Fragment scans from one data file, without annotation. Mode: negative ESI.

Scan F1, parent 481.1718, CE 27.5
- 57.0333 | 6
- 59.0126 | 7
- 71.0126 | 11
- 85.0282 | 8
- 101.0232 | 7
- 108.0206 | 80
- 109.0285 | 46
- 113.0236 | 5
- 123.0441 | 38
- 152.0106 | 77
- 153.0187 | 24
- 153.0548 | 42
- 315.0725 | 6
- 481.1716 | 100

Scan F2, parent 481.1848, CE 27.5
- 59.0126 | 11
- 61.9870 | 100
- 71.0124 | 8
- 89.0231 | 5
- 93.0334 | 20
- 101.0233 | 7
- 123.0441 | 10
- 124.0153 | 5
- 137.0234 | 5
- 139.0390 | 6
- 153.0550 | 14
- 165.0187 | 5
- 173.0447 | 15
- 449.1434 | 6

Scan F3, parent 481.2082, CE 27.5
- 123.0442 | 71
- 153.0549 | 100
- 154.0583 | 5

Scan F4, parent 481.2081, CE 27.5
- 108.0205 | 7
- 109.0286 | 6
- 123.0442 | 62
- 152.0107 | 9
- 153.0549 | 100
- 154.0582 | 5

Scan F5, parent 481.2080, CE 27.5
- 59.0125 | 7
- 61.9870 | 7
- 123.0442 | 76
- 153.0549 | 100
- 154.0582 | 5
- 481.2137 | 4

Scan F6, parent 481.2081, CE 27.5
- 123.0441 | 87
- 124.0474 | 4
- 153.0548 | 100
- 154.0582 | 5

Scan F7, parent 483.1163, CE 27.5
- 59.0125 | 8
- 71.0126 | 5
- 72.9919 | 5
- 75.0075 | 11
- 99.0076 | 6
- 103.0025 | 7
- 112.9869 | 33
- 145.0134 | 42
- 171.0100 | 4
- 263.0576 | 13
- 335.0429 | 5
- 391.0699 | 9
- 451.0903 | 12
- 483.1167 | 100

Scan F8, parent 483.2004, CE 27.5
- 59.0125 | 19
- 61.9871 | 37
- 71.0126 | 15
- 101.0233 | 14
- 123.0441 | 57
- 124.0474 | 11
- 153.0549 | 75
- 154.0583 | 15
- 155.0605 | 8
- 161.0444 | 8
- 291.1815 | 10
- 315.1809 | 8
- 447.2228 | 42
- 483.2003 | 100

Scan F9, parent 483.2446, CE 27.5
- 59.0125 | 92
- 61.9870 | 11
- 71.0125 | 41
- 73.0282 | 17
- 83.0126 | 12
- 85.0282 | 25
- 89.0232 | 11
- 99.0077 | 8
- 101.0232 | 51
- 113.0234 | 17
- 131.0338 | 36
- 161.0447 | 14
- 291.1813 | 100
- 423.2233 | 61

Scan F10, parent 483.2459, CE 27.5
- 59.0126 | 39
- 61.9871 | 12
- 71.0126 | 46
- 73.0283 | 19
- 83.0125 | 10
- 85.0283 | 22
- 89.0231 | 16
- 101.0232 | 47
- 113.0234 | 17
- 161.0452 | 15
- 291.1816 | 100
- 292.1853 | 9
- 423.2234 | 56
- 424.2273 | 9

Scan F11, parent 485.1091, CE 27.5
- 133.0285 | 9
- 176.0107 | 4
- 177.0185 | 100
- 178.0219 | 6
- 339.0721 | 6
- 485.1088 | 11

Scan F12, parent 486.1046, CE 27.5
- 59.0126 | 10
- 151.0026 | 19
- 178.9977 | 11
- 255.0294 | 9
- 271.0247 | 40
- 272.0311 | 16
- 299.0196 | 100
- 300.0258 | 24
- 301.0336 | 15
- 322.0343 | 11
- 339.0382 | 45
- 340.0460 | 27
- 446.0849 | 16
- 486.1041 | 65

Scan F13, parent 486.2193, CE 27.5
- 59.0126 | 7
- 61.9870 | 100

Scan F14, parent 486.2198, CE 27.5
- 59.0125 | 6
- 61.9870 | 100
- 193.0653 | 8

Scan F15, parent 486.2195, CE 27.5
- 59.0125 | 7
- 61.9870 | 100

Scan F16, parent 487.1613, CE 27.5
- 59.0125 | 10
- 71.0125 | 8
- 89.0232 | 7
- 117.0335 | 28
- 119.0492 | 20
- 145.0286 | 100
- 146.0366 | 13
- 161.0597 | 5
- 163.0393 | 18
- 164.0471 | 20
- 179.0706 | 21
- 307.0825 | 41
- 487.1617 | 21

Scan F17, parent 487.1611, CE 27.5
- 59.0125 | 7
- 71.0125 | 8
- 89.0232 | 6
- 117.0335 | 30
- 119.0492 | 17
- 145.0286 | 100
- 146.0366 | 15
- 161.0600 | 5
- 163.0392 | 16
- 164.0471 | 17
- 179.0706 | 19
- 307.0823 | 40
- 308.0853 | 5
- 487.1614 | 19

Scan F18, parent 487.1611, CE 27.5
- 57.0332 | 29
- 59.0125 | 63
- 71.0125 | 46
- 89.0232 | 35
- 101.0232 | 20
- 117.0336 | 23
- 119.0492 | 34
- 121.0285 | 25
- 145.0285 | 100
- 163.0392 | 39
- 179.0706 | 66
- 205.0501 | 17
- 265.0718 | 23
- 307.0824 | 69

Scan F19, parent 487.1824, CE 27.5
- 59.0125 | 23
- 71.0126 | 9
- 85.0283 | 4
- 89.0232 | 6
- 101.0233 | 7
- 148.0522 | 9
- 163.0395 | 6
- 163.0757 | 7
- 164.0471 | 100
- 165.0510 | 6
- 179.0707 | 83
- 180.0740 | 5
- 265.1444 | 5
- 487.1825 | 22

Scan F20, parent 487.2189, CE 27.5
- 57.0332 | 14
- 59.0125 | 75
- 71.0126 | 18
- 101.0232 | 14
- 123.0443 | 14
- 139.0392 | 10
- 148.0524 | 13
- 163.0755 | 17
- 164.0469 | 14
- 179.0706 | 12
- 203.1068 | 12
- 247.1342 | 17
- 265.1444 | 100
- 266.1476 | 11

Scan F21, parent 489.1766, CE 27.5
- 59.0125 | 100
- 71.0125 | 62
- 89.0232 | 51
- 101.0232 | 33
- 101.0596 | 41
- 113.0231 | 23
- 115.0754 | 20
- 119.0340 | 22
- 145.0285 | 27
- 251.0710 | 23
- 279.0660 | 55
- 294.0895 | 24
- 309.1121 | 49
- 373.2596 | 36

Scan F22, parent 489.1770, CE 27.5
- 59.0125 | 56
- 71.0126 | 25
- 89.0232 | 18
- 101.0232 | 17
- 117.0335 | 23
- 119.0490 | 11
- 145.0286 | 100
- 151.0393 | 15
- 163.0393 | 13
- 166.0627 | 14
- 271.0248 | 22
- 300.0276 | 37
- 307.0823 | 27
- 489.1768 | 27

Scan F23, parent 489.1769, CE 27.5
- 59.0125 | 11
- 71.0125 | 7
- 89.0232 | 4
- 101.0232 | 4
- 101.0596 | 6
- 117.0335 | 30
- 119.0492 | 12
- 145.0286 | 100
- 146.0319 | 6
- 163.0392 | 15
- 227.0712 | 6
- 489.1761 | 42

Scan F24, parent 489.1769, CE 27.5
- 117.0335 | 26
- 119.0492 | 10
- 145.0286 | 100
- 146.0318 | 6
- 163.0393 | 9
- 166.0627 | 14
- 181.0862 | 9
- 307.0823 | 31
- 373.2594 | 7
- 489.1769 | 30

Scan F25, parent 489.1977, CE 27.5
- 59.0125 | 100
- 71.0126 | 34
- 73.0282 | 28
- 85.0283 | 13
- 87.0075 | 9
- 89.0232 | 27
- 101.0232 | 55
- 103.0389 | 21
- 119.0340 | 12
- 131.0339 | 10
- 143.0341 | 12
- 163.0603 | 76
- 205.0712 | 25
- 429.1745 | 8

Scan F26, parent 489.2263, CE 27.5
- 59.0125 | 100
- 61.9870 | 7
- 71.0126 | 19
- 72.9916 | 5
- 73.0283 | 9
- 78.9578 | 22
- 85.0283 | 4
- 89.0233 | 11
- 101.0234 | 10
- 113.0235 | 9
- 152.9940 | 5
- 171.0053 | 5
- 249.1861 | 7
- 429.2491 | 9

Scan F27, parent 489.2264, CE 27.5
- 59.0125 | 100
- 61.9870 | 21
- 71.0126 | 78
- 73.0282 | 27
- 78.9578 | 13
- 83.0125 | 21
- 85.0283 | 36
- 87.0077 | 12
- 89.0230 | 31
- 96.9591 | 14
- 101.0232 | 54
- 113.0233 | 31
- 161.0453 | 37
- 357.2286 | 60

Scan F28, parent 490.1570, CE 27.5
- 61.9871 | 100

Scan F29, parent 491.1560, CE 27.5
- 59.0125 | 11
- 71.0125 | 8
- 89.0232 | 7
- 101.0233 | 5
- 117.0335 | 29
- 119.0492 | 11
- 145.0286 | 100
- 146.0321 | 5
- 153.0184 | 15
- 163.0392 | 9
- 168.0420 | 11
- 307.0823 | 20
- 375.2752 | 5
- 491.1564 | 21

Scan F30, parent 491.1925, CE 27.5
- 59.0125 | 35
- 71.0125 | 25
- 89.0232 | 19
- 109.0284 | 14
- 241.0502 | 10
- 295.0972 | 7
- 311.0946 | 9
- 313.1082 | 12
- 326.1154 | 11
- 341.1392 | 14
- 344.1263 | 40
- 359.1500 | 100
- 360.1533 | 15
- 491.1925 | 83

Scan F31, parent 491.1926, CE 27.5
- 59.0125 | 96
- 71.0126 | 56
- 89.0232 | 89
- 119.0493 | 73
- 123.0441 | 58
- 153.0550 | 59
- 160.0159 | 22
- 163.0392 | 69
- 175.0394 | 38
- 283.0975 | 43
- 311.0927 | 100
- 326.1156 | 57
- 337.0930 | 41
- 341.1392 | 99

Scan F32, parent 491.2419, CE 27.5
- 59.0125 | 89
- 61.9870 | 16
- 70.1044 | 27
- 71.0125 | 21
- 78.9577 | 100
- 88.0539 | 9
- 96.9589 | 12
- 96.9689 | 9
- 101.0229 | 10
- 113.0236 | 8
- 152.9947 | 15
- 171.0052 | 22
- 359.2428 | 10
- 439.2024 | 8

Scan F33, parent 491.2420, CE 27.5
- 59.0125 | 100
- 61.9869 | 62
- 71.0126 | 88
- 78.9577 | 87
- 85.0284 | 25
- 89.0234 | 33
- 101.0232 | 46
- 113.0233 | 31
- 152.9951 | 27
- 161.0440 | 24
- 171.1023 | 29
- 209.1173 | 34
- 277.2184 | 25
- 295.2288 | 84

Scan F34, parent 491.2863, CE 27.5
- 59.0125 | 100
- 71.0126 | 8
- 89.0233 | 11
- 101.0233 | 8
- 119.0341 | 7
- 183.1745 | 4
- 431.2654 | 25

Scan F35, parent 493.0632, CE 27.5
- 59.0125 | 30
- 61.9870 | 43
- 71.0126 | 20
- 89.0232 | 14
- 101.0232 | 14
- 109.0284 | 9
- 151.0028 | 12
- 153.0185 | 9
- 161.0236 | 14
- 183.1020 | 16
- 267.1088 | 16
- 317.0302 | 100
- 318.0335 | 10
- 419.1715 | 10

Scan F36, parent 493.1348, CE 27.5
- 59.0125 | 16
- 71.0125 | 12
- 89.0232 | 11
- 101.0232 | 10
- 113.0234 | 6
- 122.0363 | 100
- 123.0439 | 6
- 145.0285 | 6
- 165.0549 | 9
- 167.0341 | 40
- 179.0554 | 5
- 181.0499 | 5
- 311.0773 | 12
- 449.1449 | 8

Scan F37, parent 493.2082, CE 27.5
- 59.0125 | 6
- 71.0126 | 4
- 133.0286 | 38
- 135.0442 | 9
- 161.0235 | 100
- 162.0269 | 6
- 179.0344 | 5
- 493.2081 | 61

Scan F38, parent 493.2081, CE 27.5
- 59.0125 | 10
- 61.9870 | 6
- 71.0125 | 10
- 85.0282 | 4
- 101.0232 | 7
- 117.0335 | 27
- 119.0492 | 7
- 145.0286 | 100
- 146.0319 | 5
- 163.0393 | 11
- 301.1662 | 5
- 331.1187 | 12
- 433.2057 | 8
- 493.2086 | 49

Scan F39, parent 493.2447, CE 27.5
- 59.0125 | 26
- 61.9870 | 9
- 71.0126 | 23
- 85.0282 | 10
- 89.0231 | 8
- 93.0334 | 27
- 101.0232 | 17
- 113.0234 | 8
- 133.0286 | 35
- 135.0443 | 10
- 137.0235 | 71
- 161.0235 | 100
- 179.0344 | 9
- 493.2423 | 96

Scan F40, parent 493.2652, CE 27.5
- 59.0125 | 100
- 71.0126 | 57
- 89.0233 | 36
- 101.0233 | 35
- 113.0234 | 23
- 145.0286 | 44
- 149.0599 | 69
- 181.0499 | 33
- 183.1020 | 26
- 287.0186 | 58
- 311.0775 | 33
- 330.0378 | 42
- 331.0454 | 35
- 433.2443 | 41

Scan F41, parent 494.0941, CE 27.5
- 61.9870 | 100
- 227.0346 | 7
- 255.0296 | 9
- 284.0327 | 10
- 285.0400 | 10
- 431.0980 | 16

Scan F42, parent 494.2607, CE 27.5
- 61.9870 | 100

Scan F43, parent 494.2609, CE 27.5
- 61.9870 | 100
- 433.3324 | 7

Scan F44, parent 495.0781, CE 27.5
- 59.0125 | 59
- 71.0125 | 48
- 139.0027 | 42
- 151.0026 | 50
- 154.9977 | 42
- 166.9978 | 46
- 178.9976 | 36
- 259.0249 | 53
- 287.0198 | 100
- 289.1194 | 36
- 303.0151 | 32
- 331.0093 | 70
- 359.0620 | 43
- 495.0826 | 46

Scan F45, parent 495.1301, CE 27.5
- 59.0125 | 24
- 61.9870 | 25
- 71.0125 | 22
- 101.0232 | 17
- 123.0442 | 18
- 145.0285 | 22
- 177.0185 | 25
- 189.0186 | 56
- 190.0263 | 18
- 217.0137 | 38
- 219.0294 | 17
- 271.1086 | 25
- 341.0663 | 100
- 495.1302 | 37

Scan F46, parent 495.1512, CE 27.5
- 59.0125 | 12
- 61.9870 | 13
- 71.0126 | 18
- 85.0282 | 8
- 89.0232 | 8
- 101.0233 | 12
- 121.0286 | 7
- 123.0442 | 100
- 137.0233 | 7
- 153.0549 | 99
- 182.0215 | 7
- 197.0449 | 21
- 341.0877 | 84
- 342.0912 | 8

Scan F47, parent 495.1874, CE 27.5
- 59.0126 | 7
- 61.9871 | 6
- 123.0442 | 35
- 125.0235 | 5
- 167.0342 | 100
- 168.0376 | 4
- 191.0343 | 23
- 209.0450 | 9
- 495.1865 | 18

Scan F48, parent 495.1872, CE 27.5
- 59.0125 | 18
- 71.0125 | 9
- 83.0125 | 4
- 89.0232 | 7
- 101.0233 | 6
- 123.0441 | 34
- 125.0234 | 5
- 131.0339 | 5
- 167.0342 | 100
- 168.0378 | 5
- 191.0345 | 25
- 209.0450 | 8
- 495.1849 | 11

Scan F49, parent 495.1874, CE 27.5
- 81.0334 | 5
- 123.0441 | 34
- 125.0234 | 5
- 167.0342 | 100
- 168.0376 | 5
- 191.0344 | 25
- 209.0449 | 8
- 495.1873 | 10

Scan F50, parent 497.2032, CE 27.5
- 123.0441 | 73
- 153.0548 | 100
- 154.0582 | 4

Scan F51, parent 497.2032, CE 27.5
- 61.9870 | 29
- 109.0284 | 4
- 123.0441 | 69
- 153.0548 | 100
- 154.0581 | 5

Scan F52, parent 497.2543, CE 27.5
- 59.0125 | 4
- 122.0365 | 5
- 135.0442 | 22
- 136.0521 | 13
- 137.0600 | 9
- 148.0520 | 5
- 149.0599 | 5
- 225.2220 | 4
- 244.1465 | 8
- 259.1703 | 100
- 260.1737 | 14
- 269.2124 | 19
- 497.2505 | 6

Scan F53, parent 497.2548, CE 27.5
- 121.0285 | 33
- 135.0442 | 49
- 163.0758 | 5
- 164.0470 | 51
- 174.0678 | 15
- 175.0756 | 5
- 179.0706 | 26
- 189.0916 | 4
- 258.1624 | 100
- 259.1657 | 11
- 273.1860 | 61
- 274.1894 | 7

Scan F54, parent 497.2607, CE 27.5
- 59.0125 | 39
- 61.9871 | 12
- 71.0126 | 35
- 73.0282 | 17
- 83.0126 | 7
- 85.0284 | 21
- 89.0231 | 9
- 99.0076 | 9
- 101.0233 | 38
- 113.0232 | 15
- 161.0447 | 11
- 305.1971 | 100
- 306.1996 | 9
- 437.2390 | 49

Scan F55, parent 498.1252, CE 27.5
- 61.9870 | 100
- 123.0442 | 22
- 125.0237 | 6
- 153.0549 | 28
- 167.0343 | 8
- 168.0056 | 5
- 273.0768 | 8

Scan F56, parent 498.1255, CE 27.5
- 61.9870 | 100
- 123.0442 | 14
- 153.0549 | 16
- 154.0582 | 5

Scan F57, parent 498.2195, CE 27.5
- 61.9870 | 100

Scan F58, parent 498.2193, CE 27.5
- 61.9870 | 100

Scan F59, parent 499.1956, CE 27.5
- 59.0126 | 62
- 61.9871 | 62
- 71.0125 | 47
- 85.0282 | 22
- 89.0232 | 83
- 101.0234 | 35
- 123.0441 | 37
- 125.0238 | 22
- 131.0341 | 24
- 149.0446 | 78
- 153.0546 | 29
- 155.0342 | 18
- 191.0557 | 28
- 499.1917 | 100

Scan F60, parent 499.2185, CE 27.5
- 123.0441 | 61
- 153.0549 | 100
- 154.0582 | 5

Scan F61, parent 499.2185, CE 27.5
- 123.0441 | 61
- 153.0549 | 100
- 154.0582 | 5

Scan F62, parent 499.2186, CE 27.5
- 61.9870 | 13
- 123.0441 | 70
- 153.0548 | 100
- 154.0583 | 5

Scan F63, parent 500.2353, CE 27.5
- 59.0126 | 5
- 61.9870 | 100

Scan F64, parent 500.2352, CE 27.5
- 59.0125 | 5
- 61.9871 | 100

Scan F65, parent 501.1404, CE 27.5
- 59.0125 | 10
- 71.0126 | 5
- 119.0492 | 100
- 133.0288 | 8
- 134.0365 | 6
- 135.0444 | 6
- 160.0157 | 23
- 161.0236 | 28
- 163.0392 | 51
- 175.0393 | 27
- 177.0548 | 9
- 323.0771 | 26
- 337.0928 | 25
- 501.1408 | 19

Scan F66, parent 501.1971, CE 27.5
- 59.0125 | 15
- 71.0125 | 13
- 119.0492 | 100
- 134.0364 | 22
- 145.0285 | 22
- 153.0547 | 12
- 160.0157 | 33
- 163.0392 | 91
- 175.0392 | 29
- 178.0264 | 13
- 193.0499 | 40
- 307.0816 | 16
- 337.0931 | 29
- 441.1761 | 13

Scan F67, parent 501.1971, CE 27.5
- 59.0125 | 15
- 71.0125 | 13
- 119.0492 | 100
- 134.0364 | 22
- 145.0285 | 22
- 153.0547 | 12
- 160.0157 | 33
- 163.0392 | 91
- 175.0392 | 29
- 178.0264 | 13
- 193.0499 | 40
- 307.0816 | 16
- 337.0931 | 29
- 441.1761 | 13

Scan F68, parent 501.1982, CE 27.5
- 59.0125 | 100
- 71.0125 | 61
- 72.9918 | 15
- 73.0282 | 21
- 85.0283 | 24
- 89.0232 | 42
- 101.0232 | 50
- 103.0390 | 22
- 113.0234 | 16
- 119.0340 | 15
- 125.0234 | 44
- 133.0650 | 28
- 163.0605 | 29
- 307.1035 | 27

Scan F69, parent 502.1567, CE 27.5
- 59.0125 | 6
- 71.0125 | 4
- 106.0651 | 96
- 123.0441 | 4
- 145.0287 | 4
- 150.0552 | 100
- 151.0587 | 5
- 164.0708 | 10
- 192.0661 | 9
- 194.0453 | 20
- 502.1565 | 13

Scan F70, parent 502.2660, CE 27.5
- 61.9870 | 100

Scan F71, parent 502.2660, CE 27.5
- 61.9871 | 100
- 108.0206 | 4

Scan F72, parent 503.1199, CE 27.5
- 59.0125 | 29
- 61.9870 | 6
- 71.0125 | 26
- 73.0282 | 6
- 89.0232 | 35
- 99.0076 | 9
- 101.0232 | 18
- 113.0232 | 6
- 131.0340 | 9
- 133.0285 | 10
- 149.0446 | 25
- 177.0185 | 100
- 178.0218 | 6
- 503.1155 | 7

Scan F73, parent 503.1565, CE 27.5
- 59.0125 | 17
- 61.9870 | 6
- 71.0126 | 11
- 89.0232 | 9
- 101.0234 | 8
- 117.0334 | 16
- 119.0491 | 15
- 145.0286 | 54
- 162.0315 | 7
- 163.0393 | 14
- 180.0421 | 67
- 195.0657 | 100
- 265.0720 | 8
- 307.0825 | 29

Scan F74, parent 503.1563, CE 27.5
- 59.0125 | 28
- 71.0125 | 15
- 89.0232 | 12
- 117.0335 | 21
- 119.0491 | 14
- 135.0442 | 13
- 145.0285 | 100
- 161.0235 | 28
- 163.0391 | 10
- 179.0705 | 10
- 195.0657 | 28
- 307.0823 | 37
- 323.0772 | 12
- 503.1549 | 37

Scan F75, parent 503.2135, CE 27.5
- 59.0125 | 92
- 71.0125 | 59
- 85.0282 | 24
- 89.0231 | 26
- 101.0232 | 40
- 113.0233 | 23
- 117.0334 | 20
- 119.0491 | 20
- 131.0339 | 22
- 145.0286 | 100
- 161.0446 | 21
- 307.0823 | 24
- 311.1500 | 62
- 443.1916 | 64

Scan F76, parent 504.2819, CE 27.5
- 61.9870 | 100
- 78.9577 | 6
- 152.9949 | 9
- 277.2175 | 23

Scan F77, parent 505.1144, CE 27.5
- 121.0285 | 100
- 313.0722 | 5
- 417.0980 | 9
- 505.1149 | 7

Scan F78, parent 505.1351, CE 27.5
- 59.0125 | 24
- 71.0126 | 30
- 89.0232 | 15
- 101.0232 | 20
- 123.0443 | 14
- 134.0363 | 52
- 149.0598 | 22
- 152.0107 | 16
- 161.0237 | 20
- 167.0343 | 29
- 178.0265 | 41
- 193.0501 | 100
- 311.0772 | 28
- 505.1358 | 81

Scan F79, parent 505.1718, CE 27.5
- 59.0125 | 60
- 71.0126 | 41
- 89.0232 | 33
- 101.0233 | 23
- 117.0337 | 17
- 132.0208 | 22
- 134.0363 | 29
- 145.0286 | 64
- 160.0157 | 99
- 175.0393 | 97
- 193.0502 | 29
- 445.2068 | 27
- 487.1602 | 19
- 505.1645 | 100

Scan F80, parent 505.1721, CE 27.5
- 59.0126 | 23
- 71.0125 | 15
- 89.0233 | 14
- 133.0286 | 12
- 149.0238 | 14
- 161.0236 | 24
- 164.0472 | 12
- 175.0031 | 22
- 177.0187 | 40
- 190.0266 | 61
- 191.0333 | 11
- 205.0503 | 59
- 223.0608 | 17
- 505.1718 | 100

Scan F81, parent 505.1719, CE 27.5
- 59.0125 | 70
- 71.0126 | 48
- 89.0232 | 38
- 101.0233 | 33
- 120.9956 | 39
- 132.0206 | 20
- 134.0363 | 28
- 145.0286 | 41
- 160.0157 | 83
- 175.0393 | 100
- 190.0265 | 21
- 193.0501 | 31
- 445.2059 | 22
- 505.1698 | 75

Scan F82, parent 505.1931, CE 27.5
- 59.0126 | 84
- 61.9871 | 19
- 71.0126 | 83
- 73.0281 | 13
- 85.0283 | 24
- 89.0232 | 91
- 101.0233 | 68
- 113.0234 | 41
- 119.0340 | 40
- 143.0342 | 15
- 161.0448 | 32
- 179.0554 | 100
- 221.0667 | 26
- 445.1719 | 39

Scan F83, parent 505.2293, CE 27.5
- 59.0125 | 95
- 71.0125 | 60
- 73.0281 | 15
- 85.0281 | 19
- 87.0076 | 17
- 89.0231 | 65
- 101.0232 | 43
- 111.0077 | 100
- 113.0234 | 16
- 131.0340 | 39
- 149.0448 | 44
- 191.0553 | 29
- 313.1655 | 21
- 445.2076 | 47

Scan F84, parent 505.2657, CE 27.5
- 59.0125 | 42
- 71.0125 | 66
- 73.0282 | 22
- 85.0283 | 29
- 89.0232 | 19
- 101.0232 | 51
- 113.0233 | 26
- 134.0364 | 19
- 135.0443 | 20
- 161.0446 | 39
- 179.0342 | 26
- 193.0499 | 21
- 373.2230 | 100
- 505.2656 | 36

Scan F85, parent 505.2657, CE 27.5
- 59.0125 | 42
- 71.0125 | 66
- 73.0282 | 22
- 85.0283 | 29
- 89.0232 | 19
- 101.0232 | 51
- 113.0233 | 26
- 134.0364 | 19
- 135.0443 | 20
- 161.0446 | 39
- 179.0342 | 26
- 193.0499 | 21
- 373.2230 | 100
- 505.2656 | 36

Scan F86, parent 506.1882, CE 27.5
- 59.0125 | 14
- 123.0314 | 7
- 138.0189 | 33
- 138.0551 | 100
- 139.0584 | 4
- 446.1671 | 38
- 447.1694 | 5

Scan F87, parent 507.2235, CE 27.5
- 59.0125 | 12
- 71.0126 | 11
- 85.0282 | 5
- 101.0233 | 7
- 132.0207 | 20
- 134.0364 | 20
- 160.0157 | 96
- 161.0193 | 5
- 175.0393 | 100
- 176.0426 | 6
- 193.0500 | 24
- 507.2237 | 69

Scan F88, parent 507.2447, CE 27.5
- 59.0125 | 59
- 71.0126 | 45
- 73.0282 | 14
- 83.0126 | 8
- 85.0283 | 21
- 89.0232 | 16
- 101.0233 | 38
- 113.0233 | 20
- 131.0340 | 25
- 161.0448 | 22
- 315.1812 | 72
- 316.1844 | 8
- 447.2234 | 100
- 448.2265 | 14

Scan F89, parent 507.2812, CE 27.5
- 59.0126 | 64
- 61.9871 | 9
- 71.0126 | 24
- 85.0284 | 8
- 89.0232 | 16
- 101.0233 | 16
- 113.0234 | 9
- 119.0340 | 7
- 141.1275 | 18
- 161.0451 | 5
- 205.1954 | 6
- 267.1967 | 11
- 447.2599 | 100
- 448.2635 | 14

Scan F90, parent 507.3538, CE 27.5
- 57.0332 | 10
- 59.0125 | 85
- 71.0125 | 69
- 73.0282 | 17
- 83.0126 | 10
- 85.0282 | 30
- 89.0232 | 20
- 101.0232 | 41
- 113.0233 | 25
- 161.0447 | 18
- 179.0703 | 11
- 267.1964 | 11
- 447.2596 | 32
- 507.3543 | 100

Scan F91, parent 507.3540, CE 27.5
- 55.0176 | 4
- 57.0333 | 5
- 59.0125 | 19
- 71.0126 | 35
- 73.0282 | 13
- 83.0126 | 8
- 85.0282 | 23
- 99.0076 | 6
- 101.0232 | 32
- 111.0077 | 5
- 113.0234 | 15
- 161.0446 | 10
- 345.3008 | 9
- 507.3552 | 100

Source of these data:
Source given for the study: Cinnamomum camphora
Mass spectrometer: Q Exactive
Title: Reference metabolome of Cinnamomum camphora, several tissues, redundant spectra removed
